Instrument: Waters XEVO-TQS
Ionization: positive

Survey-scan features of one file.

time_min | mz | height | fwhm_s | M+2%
9.18 | 832.498 | 2.7e7 | 5 | -
9.21 | 408.757 | 3.2e7 | 25 | -
9.21 | 831.922 | 3.0e7 | 6 | -
9.25 | 760.107 | 3.0e7 | 49 | -
9.29 | 832.882 | 2.7e7 | 14 | -
9.33 | 715.046 | 2.7e7 | 7 | -
9.33 | 157.615 | 2.7e7 | 9 | -
9.37 | 487.621 | 3.2e7 | 134 | -
9.42 | 513.737 | 3.0e7 | 8 | -
9.44 | 752.298 | 3.4e7 | 70 | -
9.48 | 831.922 | 3.0e7 | 15 | -
9.48 | 612.249 | 2.8e7 | 10 | -
9.54 | 487.685 | 2.6e7 | 10 | -
9.58 | 831.666 | 2.9e7 | 26 | -
9.60 | 683.362 | 3.0e7 | 18 | -
9.61 | 714.854 | 3.0e7 | 23 | -
9.71 | 239.882 | 2.8e7 | 16 | -
9.71 | 686.371 | 2.6e7 | 15 | -
9.73 | 832.690 | 2.7e7 | 16 | -
9.73 | 714.598 | 2.7e7 | 13 | -
9.75 | 409.397 | 3.0e7 | 9 | -
9.75 | 157.615 | 3.0e7 | 10 | -
9.79 | 715.046 | 2.7e7 | 9 | -
9.88 | 714.918 | 2.8e7 | 15 | -
